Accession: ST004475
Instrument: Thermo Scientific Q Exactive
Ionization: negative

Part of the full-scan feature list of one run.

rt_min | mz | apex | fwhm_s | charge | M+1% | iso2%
3.10 | 235.082 | 4.4e4 | 9 | - | - | -
3.10 | 126.020 | 4.4e4 | 14 | - | - | -
3.10 | 171.030 | 4.3e4 | 6 | - | - | -
3.10 | 243.087 | 4.0e4 | 12 | - | - | -
3.10 | 141.092 | 4.0e4 | 104 | - | - | -
3.10 | 81.953 | 4.0e4 | 12 | - | - | -
3.10 | 227.092 | 3.9e4 | 24 | - | - | -
3.10 | 209.012 | 3.5e4 | 4 | - | - | -
3.10 | 206.049 | 3.3e4 | 5 | - | - | -
3.10 | 233.067 | 3.3e4 | 8 | - | - | -
3.10 | 211.061 | 3.2e4 | 3 | - | - | -
3.10 | 175.072 | 3.0e4 | 5 | - | - | -
3.11 | 122.976 | 3.1e5 | 9 | - | - | -
3.11 | 207.051 | 2.8e5 | 7 | - | - | -
3.11 | 99.006 | 2.7e5 | 16 | - | - | -
3.11 | 238.039 | 2.5e5 | 6 | - | - | -
3.11 | 96.960 | 2.5e5 | 9 | - | - | -
3.11 | 265.083 | 2.3e5 | 6 | - | - | -
3.11 | 154.966 | 1.6e5 | 5 | - | - | -
3.11 | 150.023 | 1.1e5 | 8 | - | - | -
3.11 | 106.981 | 1.0e5 | 11 | - | - | -
3.11 | 215.056 | 1.0e5 | 6 | - | - | -
3.11 | 201.040 | 9.7e4 | 7 | - | - | -
3.11 | 249.098 | 9.5e4 | 6 | - | - | -
3.11 | 199.061 | 6.7e4 | 9 | - | - | -
3.11 | 182.997 | 5.8e4 | 9 | - | - | -
3.11 | 167.002 | 4.8e4 | 2 | - | - | -
3.11 | 273.098 | 4.5e4 | 12 | - | - | -
3.11 | 197.082 | 4.0e4 | 47 | - | - | -
3.11 | 155.046 | 3.8e4 | 9 | - | - | -
3.11 | 139.051 | 3.5e4 | 28 | - | - | -
3.11 | 217.035 | 3.3e4 | 6 | - | - | -
3.11 | 137.987 | 3.3e4 | 6 | - | - | -
3.11 | 333.043 | 3.1e4 | 5 | - | - | -
3.11 | 111.082 | 3.1e4 | 9 | - | - | -
3.11 | 287.113 | 3.0e4 | 10 | - | - | -
3.12 | 71.013 | 2.5e5 | 9 | - | - | -
3.12 | 203.056 | 9.1e4 | 12 | - | - | -
3.12 | 179.056 | 8.9e4 | 8 | - | - | -
3.12 | 207.956 | 6.9e4 | 6 | - | - | -
3.12 | 221.067 | 6.2e4 | 8 | - | - | -
3.12 | 200.986 | 4.4e4 | 5 | - | - | -
3.12 | 144.958 | 3.4e4 | 8 | - | - | -
3.13 | 123.964 | 3.2e5 | 6 | - | - | -
3.13 | 143.035 | 9.3e4 | 25 | - | - | -
3.13 | 210.008 | 8.0e4 | 5 | - | - | -
3.13 | 182.009 | 6.0e4 | 12 | - | - | -
3.13 | 371.020 | 5.4e4 | 6 | - | - | -
3.13 | 349.038 | 5.1e4 | 4 | - | - | -
3.13 | 133.014 | 5.0e4 | 21 | - | - | -
3.13 | 247.082 | 4.6e4 | 11 | - | - | -
3.13 | 228.088 | 4.1e4 | 8 | - | - | -
3.13 | 259.082 | 3.5e4 | 5 | - | - | -
3.13 | 118.005 | 3.4e4 | 5 | - | - | -
3.14 | 96.045 | 1.0e5 | 8 | - | - | -
3.14 | 80.965 | 7.6e4 | 8 | - | - | -
3.14 | 136.040 | 6.9e4 | 81 | - | - | -
3.14 | 166.018 | 5.6e4 | 6 | - | - | -
3.14 | 76.970 | 4.9e4 | 38 | - | - | -
3.14 | 132.900 | 4.3e4 | 6 | - | - | -
3.14 | 194.997 | 4.2e4 | 5 | - | - | -
3.15 | 201.077 | 2.7e5 | 12 | - | - | -
3.15 | 173.045 | 2.2e5 | 27 | - | - | -
3.15 | 158.009 | 2.0e5 | 8 | - | - | -
3.15 | 124.991 | 8.7e4 | 8 | - | - | -
3.15 | 246.005 | 7.1e4 | 6 | - | - | -
3.15 | 225.023 | 3.9e4 | 5 | - | - | -
3.15 | 231.124 | 3.9e4 | 55 | - | - | -
3.16 | 253.086 | 3.5e5 | 12 | - | - | -
3.16 | 136.892 | 2.2e5 | 16 | - | - | -
3.16 | 140.035 | 1.7e5 | 10 | - | - | -
3.16 | 140.961 | 1.2e5 | 6 | - | - | -
3.16 | 184.025 | 1.1e5 | 8 | - | - | -
3.16 | 220.028 | 7.4e4 | 8 | - | - | -
3.16 | 191.056 | 6.7e4 | 15 | - | - | -
3.16 | 86.025 | 6.2e4 | 16 | - | - | -
3.16 | 390.294 | 6.2e4 | 61 | - | - | -
3.16 | 95.980 | 5.2e4 | 17 | - | - | -
3.16 | 96.977 | 3.6e4 | 15 | - | - | -
3.16 | 164.000 | 3.5e4 | 12 | - | - | -
3.16 | 161.009 | 3.3e4 | 8 | - | - | -
3.16 | 295.050 | 3.0e4 | 5 | - | - | -
3.17 | 175.061 | 3.3e5 | 14 | 1 | 9 | -
3.17 | 138.971 | 1.3e5 | 22 | - | - | -
3.17 | 135.895 | 8.4e4 | 12 | - | - | -
3.17 | 125.097 | 5.6e4 | 52 | - | - | -
3.17 | 108.046 | 5.5e4 | 127 | - | - | -
3.17 | 121.072 | 4.3e4 | 27 | - | - | -
3.17 | 247.119 | 4.2e4 | 41 | - | - | -
3.17 | 137.892 | 3.2e4 | 4 | - | - | -
3.17 | 144.075 | 3.2e4 | 3 | - | - | -
3.18 | 202.072 | 1.4e5 | 12 | - | - | -
3.18 | 142.051 | 6.2e4 | 54 | - | - | -
3.19 | 94.030 | 8.6e4 | 22 | - | - | -
3.19 | 83.050 | 4.0e4 | 9 | - | - | -
3.19 | 118.023 | 3.6e4 | 71 | - | - | -
3.19 | 327.181 | 3.2e4 | 39 | - | - | -
3.20 | 245.139 | 3.4e4 | 50 | - | - | -
3.21 | 109.041 | 1.3e5 | 180 | - | - | -
3.21 | 281.248 | 9.6e4 | 61 | - | - | -
3.21 | 299.201 | 8.8e4 | 36 | - | - | -
3.21 | 141.056 | 6.5e4 | 181 | - | - | -
3.21 | 142.998 | 6.4e4 | 4 | - | - | -
3.21 | 271.228 | 4.7e4 | 57 | - | - | -
3.21 | 254.090 | 3.2e4 | 11 | - | - | -
3.21 | 373.187 | 3.1e4 | 11 | - | - | -
3.22 | 131.084 | 2.2e5 | 33 | - | - | -
3.22 | 254.034 | 1.1e5 | 10 | - | - | -
3.22 | 177.092 | 4.6e4 | 101 | - | - | -
3.22 | 158.072 | 3.6e4 | 121 | - | - | -
3.22 | 139.020 | 3.4e4 | 29 | - | - | -
3.22 | 351.166 | 3.2e4 | 28 | - | - | -
3.23 | 115.077 | 2.7e5 | 90 | - | - | -
3.23 | 156.001 | 1.4e5 | 70 | - | - | -
3.23 | 188.046 | 4.4e4 | 15 | - | - | -
3.23 | 155.035 | 3.2e4 | 44 | - | - | -
3.24 | 180.033 | 5.5e4 | 40 | - | - | -
3.24 | 298.156 | 5.0e4 | 34 | - | - | -
3.24 | 183.963 | 3.8e4 | 33 | - | - | -
3.24 | 405.213 | 3.2e4 | 30 | - | - | -
3.24 | 346.260 | 3.1e4 | 40 | - | - | -
3.24 | 192.105 | 3.0e4 | 23 | - | - | -
3.25 | 132.092 | 2.5e5 | 36 | - | - | -
3.25 | 140.964 | 9.9e4 | 8 | - | - | -
3.25 | 233.155 | 8.3e4 | 183 | - | - | -
3.25 | 205.160 | 6.8e4 | 55 | - | - | -
3.25 | 117.929 | 5.4e4 | 81 | - | - | -
3.25 | 241.217 | 5.1e4 | 71 | - | - | -
3.25 | 83.001 | 4.5e4 | 11 | - | - | -
3.25 | 112.052 | 3.9e4 | 37 | - | - | -
3.25 | 313.165 | 3.2e4 | 35 | - | - | -
3.25 | 225.113 | 3.2e4 | 44 | - | - | -
3.26 | 126.056 | 1.9e5 | 178 | - | - | -
3.26 | 132.094 | 1.1e5 | 30 | - | - | -
3.26 | 156.998 | 8.6e4 | 66 | - | - | -
3.26 | 162.049 | 6.2e4 | 14 | - | - | -
3.26 | 83.050 | 3.2e4 | 5 | - | - | -
3.26 | 226.075 | 1.2e5 | 26 | - | - | -
3.26 | 196.011 | 7.0e4 | 23 | - | - | -
3.26 | 269.212 | 6.8e4 | 104 | - | - | -
3.26 | 119.947 | 6.3e4 | 21 | - | - | -
3.26 | 295.264 | 3.1e4 | 55 | - | - | -
3.27 | 348.087 | 1.0e5 | 18 | - | - | -
3.27 | 227.202 | 1.0e5 | 67 | - | - | -
3.27 | 430.390 | 7.5e4 | 64 | - | - | -
3.27 | 140.994 | 5.0e4 | 33 | - | - | -
3.27 | 92.928 | 4.3e4 | 13 | - | - | -
3.27 | 131.139 | 4.1e4 | 5 | - | - | -
3.27 | 121.073 | 3.6e4 | 5 | - | - | -
3.27 | 229.144 | 3.1e4 | 36 | - | - | -
3.28 | 297.153 | 2.4e5 | 50 | - | - | -
3.28 | 293.176 | 1.6e5 | 104 | - | - | -
3.28 | 181.966 | 1.1e5 | 34 | - | - | -
3.28 | 253.217 | 3.7e4 | 101 | - | - | -
3.30 | 156.005 | 5.3e4 | 53 | - | - | -
3.31 | 106.041 | 1.4e5 | 3 | - | - | -
3.31 | 283.164 | 4.7e4 | 14 | - | - | -
3.31 | 294.179 | 3.0e4 | 28 | - | - | -
3.32 | 284.267 | 1.7e5 | 61 | - | - | -
3.32 | 459.327 | 1.0e5 | 46 | 1 | 34 | -
3.32 | 326.188 | 7.3e4 | 46 | - | - | -
3.32 | 136.991 | 6.6e4 | 75 | - | - | -
3.32 | 142.998 | 6.1e4 | 7 | - | - | -
3.32 | 200.174 | 4.1e4 | 49 | - | - | -
3.32 | 144.111 | 3.1e4 | 63 | - | - | -
3.33 | 157.123 | 3.5e5 | 104 | 1 | 11 | -
3.33 | 72.009 | 3.3e4 | 68 | - | - | -
3.33 | 176.984 | 3.2e4 | 38 | - | - | -
3.33 | 269.139 | 3.0e4 | 38 | - | - | -
3.34 | 140.963 | 1.3e5 | 5 | - | - | -
3.35 | 301.217 | 7.7e4 | 49 | - | - | -
3.35 | 185.155 | 6.1e4 | 102 | - | - | -
3.35 | 170.080 | 3.6e4 | 33 | - | - | -
3.36 | 114.936 | 1.4e5 | 11 | - | - | -
3.36 | 339.200 | 7.7e4 | 43 | - | - | -
3.36 | 194.906 | 5.2e4 | 37 | - | - | -
3.36 | 402.359 | 4.3e4 | 43 | - | - | -
3.37 | 256.236 | 2.7e5 | 102 | - | - | -
3.38 | 141.071 | 1.4e5 | 5 | - | - | -
3.38 | 124.052 | 1.1e5 | 5 | - | - | -
3.38 | 391.197 | 3.5e4 | 34 | - | - | -
3.39 | 101.061 | 2.1e5 | 82 | - | - | -
3.39 | 82.030 | 1.4e5 | 79 | - | - | -
3.39 | 375.202 | 3.8e4 | 38 | - | - | -
3.39 | 227.129 | 3.7e4 | 51 | - | - | -
3.39 | 294.093 | 3.4e4 | 29 | - | - | -
3.40 | 245.043 | 3.5e5 | 31 | - | - | -
3.40 | 87.045 | 2.0e5 | 74 | - | - | -
3.40 | 297.243 | 8.5e4 | 67 | - | - | -
3.40 | 319.094 | 5.2e4 | 26 | - | - | -
3.40 | 78.919 | 3.6e4 | 69 | - | - | -
3.40 | 255.197 | 3.4e4 | 54 | - | - | -
3.40 | 165.092 | 3.3e4 | 65 | - | - | -
3.41 | 239.087 | 9.0e4 | 21 | - | - | -
3.41 | 322.069 | 3.9e4 | 19 | - | - | -
3.41 | 362.106 | 3.5e4 | 24 | - | - | -
3.41 | 241.156 | 3.3e4 | 49 | - | - | -
3.41 | 315.181 | 3.2e4 | 37 | - | - | -
3.41 | 260.122 | 3.1e4 | 37 | - | - | -
3.42 | 149.047 | 1.0e5 | 29 | - | - | -
3.43 | 287.150 | 3.5e4 | 32 | - | - | -
3.44 | 124.052 | 6.7e4 | 5 | - | - | -
3.44 | 83.050 | 4.1e4 | 9 | - | - | -
3.44 | 142.998 | 3.8e4 | 6 | - | - | -
3.45 | 120.035 | 1.3e5 | 151 | - | - | -
3.45 | 149.061 | 5.1e4 | 167 | - | - | -
3.46 | 143.108 | 3.0e5 | 102 | - | - | -
3.46 | 80.917 | 4.2e4 | 93 | - | - | -
3.47 | 166.984 | 3.5e4 | 71 | - | - | -
3.49 | 171.139 | 2.0e5 | 87 | - | - | -
3.49 | 105.046 | 4.2e4 | 87 | - | - | -
3.49 | 129.075 | 3.4e4 | 33 | - | - | -
3.50 | 129.092 | 1.4e5 | 90 | - | - | -
3.50 | 211.134 | 6.2e4 | 77 | - | - | -
3.50 | 269.248 | 3.6e4 | 56 | - | - | -
3.51 | 161.936 | 5.3e4 | 64 | - | - | -
3.51 | 213.186 | 4.2e4 | 69 | - | - | -
3.52 | 150.039 | 8.9e4 | 30 | - | - | -
3.52 | 230.047 | 7.8e4 | 27 | - | - | -
3.53 | 141.070 | 1.6e5 | 4 | - | - | -
3.54 | 142.998 | 3.6e4 | 4 | - | - | -
3.55 | 142.925 | 3.8e4 | 63 | - | - | -
3.55 | 277.084 | 3.2e4 | 29 | - | - | -
3.56 | 154.947 | 3.6e4 | 42 | - | - | -
3.57 | 131.071 | 1.7e5 | 73 | - | - | -
3.57 | 206.942 | 5.3e4 | 155 | - | - | -
3.60 | 164.058 | 7.7e4 | 19 | - | - | -
3.60 | 83.001 | 5.0e4 | 8 | - | - | -
3.61 | 199.170 | 2.4e5 | 87 | - | - | -
3.63 | 250.145 | 3.9e4 | 164 | - | - | -
3.63 | 142.998 | 3.8e4 | 7 | - | - | -
3.64 | 159.939 | 1.2e5 | 66 | - | - | -
3.66 | 143.991 | 3.7e4 | 37 | - | - | -
3.71 | 165.034 | 2.8e5 | 30 | - | - | -
3.72 | 124.051 | 1.6e5 | 8 | - | - | -
3.73 | 155.108 | 3.8e4 | 80 | - | - | -
3.74 | 140.963 | 1.8e5 | 3 | - | - | -
3.74 | 123.963 | 1.7e5 | 3 | - | - | -
3.74 | 83.001 | 6.2e4 | 26 | - | - | -
3.74 | 181.009 | 4.4e4 | 40 | - | - | -
3.77 | 130.135 | 2.8e5 | 9 | - | - | -
3.77 | 140.964 | 1.6e5 | 4 | - | - | -
3.77 | 141.071 | 1.5e5 | 4 | - | - | -
3.77 | 83.049 | 4.7e4 | 4 | - | - | -
3.78 | 114.936 | 1.4e5 | 30 | - | - | -
3.79 | 124.052 | 2.5e5 | 4 | - | - | -
3.80 | 123.963 | 2.7e5 | 2 | - | - | -
3.80 | 130.039 | 2.0e5 | 3 | - | - | -
3.82 | 130.135 | 2.1e5 | 5 | - | - | -
3.83 | 83.049 | 6.1e4 | 36 | - | - | -
3.83 | 310.996 | 5.7e4 | 32 | - | - | -
3.83 | 84.022 | 3.8e4 | 96 | - | - | -
3.84 | 341.979 | 3.5e4 | 11 | - | - | -
3.85 | 187.003 | 3.9e4 | 11 | - | - | -
3.86 | 106.981 | 1.2e5 | 14 | - | - | -
3.86 | 251.018 | 5.4e4 | 8 | - | - | -
3.86 | 272.007 | 3.8e4 | 19 | - | - | -
3.87 | 499.051 | 5.9e4 | 7 | - | - | -
3.87 | 83.001 | 4.6e4 | 5 | - | - | -
3.87 | 227.015 | 4.4e4 | 149 | - | - | -
3.87 | 396.018 | 3.0e4 | 11 | - | - | -
3.88 | 125.007 | 3.5e5 | 14 | - | - | -
3.88 | 150.023 | 1.6e5 | 10 | - | - | -
3.88 | 418.001 | 1.1e5 | 15 | - | - | -
3.88 | 81.953 | 7.5e4 | 13 | - | - | -
3.88 | 181.135 | 7.4e4 | 77 | - | - | -
3.88 | 543.015 | 5.8e4 | 10 | - | - | -
3.88 | 105.019 | 4.8e4 | 8 | - | - | -
3.89 | 125.004 | 1.5e5 | 14 | - | - | -
3.89 | 114.936 | 1.4e5 | 7 | - | - | -
3.89 | 521.033 | 6.8e4 | 10 | - | - | -
3.89 | 120.018 | 3.3e4 | 10 | - | - | -
3.91 | 138.020 | 3.1e5 | 178 | - | - | -
3.91 | 93.035 | 1.0e5 | 141 | - | - | -
3.91 | 163.040 | 9.8e4 | 29 | - | - | -
3.91 | 419.957 | 4.1e4 | 10 | - | - | -
3.92 | 164.035 | 3.0e5 | 44 | - | - | -
3.92 | 176.093 | 2.0e5 | 28 | - | - | -
3.92 | 122.025 | 9.1e4 | 87 | - | - | -
3.92 | 187.072 | 6.7e4 | 12 | - | - | -
3.92 | 179.989 | 4.2e4 | 17 | - | - | -
3.93 | 211.000 | 1.6e5 | 39 | - | - | -
3.93 | 124.991 | 1.3e5 | 17 | - | - | -
3.93 | 273.000 | 8.7e4 | 17 | - | - | -
3.93 | 111.947 | 3.4e4 | 21 | - | - | -
3.94 | 564.997 | 5.8e4 | 13 | - | - | -
3.94 | 208.025 | 5.7e4 | 34 | - | - | -
3.94 | 105.961 | 5.6e4 | 165 | - | - | -
3.95 | 119.050 | 7.5e4 | 33 | - | - | -
3.95 | 83.001 | 5.2e4 | 7 | - | - | -
3.95 | 118.005 | 3.2e4 | 116 | - | - | -
3.96 | 151.061 | 3.9e4 | 85 | - | - | -
3.98 | 327.063 | 5.6e4 | 29 | - | - | -
3.99 | 140.964 | 1.8e5 | 7 | - | - | -
3.99 | 116.032 | 5.6e4 | 6 | - | - | -
3.99 | 187.107 | 3.2e4 | 7 | - | - | -
4.00 | 353.007 | 3.9e4 | 25 | - | - | -
4.00 | 376.968 | 3.2e4 | 29 | - | - | -
4.03 | 141.070 | 2.1e5 | 19 | - | - | -
4.06 | 118.030 | 3.6e4 | 161 | - | - | -
4.07 | 140.994 | 3.9e4 | 32 | - | - | -
4.10 | 262.069 | 9.5e4 | 37 | - | - | -
4.12 | 114.936 | 1.6e5 | 10 | - | - | -
4.15 | 168.013 | 9.4e4 | 29 | - | - | -
4.17 | 116.112 | 9.7e4 | 17 | - | - | -
4.19 | 246.003 | 4.3e4 | 53 | - | - | -
4.23 | 140.963 | 2.6e5 | 19 | - | - | -
4.25 | 193.025 | 3.6e4 | 43 | - | - | -
4.26 | 116.111 | 1.5e5 | 7 | - | - | -
4.29 | 142.998 | 3.0e4 | 7 | - | - | -
4.30 | 226.012 | 4.2e4 | 28 | - | - | -
4.31 | 148.906 | 1.3e5 | 13 | - | - | -
4.31 | 253.031 | 6.7e4 | 28 | - | - | -
4.31 | 163.015 | 3.9e4 | 21 | - | - | -
4.32 | 222.016 | 2.6e5 | 39 | - | - | -
4.32 | 83.050 | 3.3e4 | 10 | - | - | -
4.33 | 166.014 | 2.4e5 | 44 | - | - | -
4.34 | 98.949 | 4.7e4 | 45 | - | - | -
4.34 | 224.031 | 3.8e4 | 16 | - | - | -
4.35 | 140.964 | 2.6e5 | 5 | - | - | -
4.35 | 161.884 | 4.8e4 | 12 | - | - | -
4.35 | 221.100 | 3.8e4 | 14 | - | - | -
4.35 | 176.984 | 3.4e4 | 29 | - | - | -
4.36 | 319.176 | 3.2e4 | 11 | - | - | -
4.37 | 141.071 | 2.6e5 | 11 | - | - | -
4.37 | 148.906 | 1.5e5 | 8 | - | - | -
4.37 | 210.016 | 9.4e4 | 23 | - | - | -
4.37 | 191.020 | 8.7e4 | 62 | - | - | -
4.37 | 168.030 | 4.3e4 | 33 | - | - | -
4.37 | 257.103 | 3.7e4 | 29 | - | - | -
4.38 | 136.017 | 6.8e4 | 159 | - | - | -
4.38 | 146.054 | 3.6e4 | 80 | - | - | -
4.38 | 123.045 | 3.6e4 | 104 | - | - | -
4.39 | 137.036 | 8.4e4 | 97 | - | - | -
4.39 | 335.171 | 6.6e4 | 14 | - | - | -
4.39 | 119.947 | 4.7e4 | 31 | - | - | -
4.39 | 212.031 | 4.6e4 | 12 | - | - | -
4.39 | 230.103 | 3.6e4 | 14 | - | - | -
4.39 | 196.011 | 3.6e4 | 14 | - | - | -
4.40 | 203.092 | 1.1e5 | 38 | - | - | -
4.40 | 243.124 | 8.6e4 | 58 | - | - | -
4.40 | 289.129 | 7.3e4 | 20 | - | - | -
4.40 | 281.108 | 6.9e4 | 12 | - | - | -
4.40 | 299.150 | 5.8e4 | 10 | - | - | -
4.40 | 180.033 | 5.4e4 | 12 | - | - | -
4.40 | 167.071 | 5.1e4 | 183 | - | - | -
4.40 | 379.197 | 4.9e4 | 12 | - | - | -
4.40 | 153.056 | 3.9e4 | 166 | - | - | -
4.40 | 165.067 | 3.9e4 | 29 | - | - | -
4.40 | 108.022 | 3.7e4 | 49 | - | - | -
4.40 | 315.181 | 3.3e4 | 18 | - | - | -
4.40 | 142.998 | 3.3e4 | 6 | - | - | -
4.40 | 287.150 | 3.1e4 | 15 | - | - | -
4.40 | 368.156 | 3.1e4 | 22 | - | - | -
4.40 | 118.969 | 3.0e4 | 35 | - | - | -
4.41 | 198.075 | 3.3e5 | 28 | - | - | -
4.41 | 138.988 | 2.7e5 | 28 | - | - | -
4.41 | 259.119 | 2.4e5 | 86 | 1 | 14 | -
4.41 | 277.129 | 1.5e5 | 37 | - | - | -
4.41 | 127.040 | 1.5e5 | 178 | - | - | -
4.41 | 265.075 | 1.3e5 | 15 | - | - | -
4.41 | 117.069 | 1.2e5 | 14 | - | - | -
4.41 | 165.030 | 1.2e5 | 9 | - | - | -
4.41 | 215.051 | 1.1e5 | 11 | - | - | -
4.41 | 317.160 | 1.1e5 | 13 | - | - | -
4.41 | 95.025 | 1.0e5 | 37 | - | - | -
4.41 | 273.134 | 9.8e4 | 20 | - | - | -
4.41 | 219.087 | 7.7e4 | 19 | - | - | -
4.41 | 333.155 | 7.1e4 | 14 | - | - | -
4.41 | 139.015 | 6.4e4 | 23 | - | - | -
4.41 | 133.992 | 6.2e4 | 13 | - | - | -
4.41 | 161.885 | 5.9e4 | 11 | - | - | -
4.41 | 261.134 | 5.5e4 | 13 | - | - | -
4.41 | 391.197 | 5.4e4 | 12 | - | - | -
4.41 | 361.187 | 5.3e4 | 15 | - | - | -
4.41 | 85.004 | 5.1e4 | 43 | - | - | -
4.41 | 212.060 | 4.9e4 | 14 | - | - | -
4.41 | 426.198 | 4.8e4 | 18 | - | - | -
4.41 | 271.119 | 4.4e4 | 17 | - | - | -
4.41 | 121.072 | 4.0e4 | 68 | - | - | -
4.41 | 307.140 | 3.9e4 | 19 | - | - | -
4.41 | 357.192 | 3.8e4 | 11 | - | - | -
4.41 | 352.213 | 3.7e4 | 15 | - | - | -
4.41 | 403.234 | 3.6e4 | 11 | - | - | -
4.41 | 345.155 | 3.6e4 | 13 | - | - | -
4.41 | 269.139 | 3.4e4 | 11 | - | - | -
4.41 | 125.014 | 3.4e4 | 11 | - | - | -
4.41 | 387.202 | 3.2e4 | 9 | - | - | -
4.41 | 227.129 | 3.1e4 | 20 | - | - | -
4.42 | 123.963 | 3.0e5 | 8 | - | - | -
4.42 | 97.066 | 2.0e5 | 18 | - | - | -
4.42 | 159.887 | 1.5e5 | 12 | - | - | -
4.42 | 187.003 | 8.5e4 | 11 | - | - | -
4.42 | 105.955 | 7.0e4 | 22 | - | - | -
4.42 | 82.041 | 6.7e4 | 179 | - | - | -
4.42 | 164.984 | 5.8e4 | 86 | - | - | -
4.42 | 81.953 | 5.4e4 | 14 | - | - | -
4.42 | 95.050 | 5.1e4 | 12 | - | - | -
4.42 | 178.089 | 4.9e4 | 12 | - | - | -
4.42 | 153.092 | 4.8e4 | 11 | - | - | -
